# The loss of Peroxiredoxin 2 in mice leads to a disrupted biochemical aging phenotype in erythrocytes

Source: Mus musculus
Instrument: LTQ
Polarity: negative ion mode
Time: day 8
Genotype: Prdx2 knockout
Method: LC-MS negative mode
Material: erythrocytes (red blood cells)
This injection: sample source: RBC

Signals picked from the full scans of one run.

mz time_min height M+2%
513.4 0.65 2.1e4 -
182.0 0.65 1.7e4 -
195.9 0.66 7.5e4 -
193.8 0.66 5.4e4 -
197.8 0.66 3.8e4 -
565.1 0.66 3.3e4 -
141.0 0.66 2.9e4 -
461.7 0.66 2.8e4 -
464.5 0.66 2.7e4 -
463.7 0.66 2.5e4 -
459.6 0.66 1.6e4 -
512.5 0.66 1.6e4 -
99.2 0.66 1.9e5 -
398.3 0.67 2.2e4 -
155.0 0.67 1.9e4 -
198.9 0.67 1.8e4 -
201.0 0.67 1.5e4 -
111.1 0.67 1.5e4 -
305.2 0.68 1.9e5 -
119.1 0.68 1.1e5 -
125.1 0.68 1.0e5 -
633.2 0.68 9.4e4 -
202.9 0.68 6.0e4 -
655.3 0.68 3.6e4 -
649.2 0.68 3.4e4 -
334.7 0.68 3.4e4 24
127.1 0.68 3.4e4 -
347.0 0.68 3.2e4 -
635.2 0.68 3.0e4 -
433.9 0.68 2.9e4 -
432.6 0.68 2.8e4 -
282.7 0.68 2.6e4 -
546.8 0.68 2.1e4 -
408.7 0.68 1.9e4 -
458.3 0.68 1.9e4 -
528.0 0.68 1.9e4 -
427.1 0.68 1.9e4 -
340.7 0.68 1.8e4 -
220.9 0.68 1.8e4 -
240.9 0.68 1.7e4 -
327.0 0.68 1.5e4 -
776.8 0.68 1.5e4 -
205.0 0.68 1.4e4 -
145.0 0.68 5.1e5 -
244.8 0.68 2.3e5 -
228.8 0.68 1.9e5 -
344.6 0.68 1.2e5 -
266.8 0.68 9.0e4 -
366.6 0.68 9.0e4 -
350.6 0.68 8.3e4 -
328.6 0.68 7.2e4 -
450.5 0.68 6.3e4 30
388.6 0.68 5.8e4 -
472.6 0.68 5.7e4 -
250.8 0.68 5.2e4 -
372.6 0.68 4.9e4 -
412.6 0.68 3.9e4 -
671.2 0.68 3.7e4 -
427.7 0.68 3.5e4 -
648.6 0.68 3.3e4 -
549.7 0.68 3.3e4 -
382.6 0.68 3.2e4 -
495.9 0.68 3.1e4 -
494.3 0.68 3.1e4 -
312.6 0.68 3.0e4 -
448.8 0.68 3.0e4 -
360.7 0.68 2.9e4 -
550.6 0.68 2.9e4 -
428.5 0.68 2.8e4 -
533.7 0.68 2.7e4 -
500.7 0.68 2.7e4 -
504.6 0.68 2.6e4 -
511.2 0.68 2.5e4 -
449.6 0.68 2.5e4 -
283.0 0.68 2.5e4 -
688.3 0.68 2.4e4 -
479.9 0.68 2.4e4 -
507.9 0.68 2.4e4 -
571.8 0.68 2.3e4 -
474.6 0.68 2.3e4 -
646.7 0.68 2.3e4 -
471.8 0.68 2.3e4 -
484.3 0.68 2.2e4 -
498.5 0.68 2.2e4 -
478.7 0.68 2.2e4 -
356.5 0.68 2.1e4 -
426.6 0.68 2.1e4 -
256.8 0.68 2.1e4 -
468.7 0.68 2.1e4 -
404.7 0.68 2.0e4 -
767.1 0.68 2.0e4 -
416.7 0.68 2.0e4 -
561.9 0.68 2.0e4 -
490.7 0.68 1.9e4 -
288.9 0.68 1.9e4 -
524.8 0.68 1.9e4 -
492.7 0.68 1.9e4 -
442.7 0.68 1.9e4 -
502.3 0.68 1.9e4 -
482.7 0.68 1.9e4 -
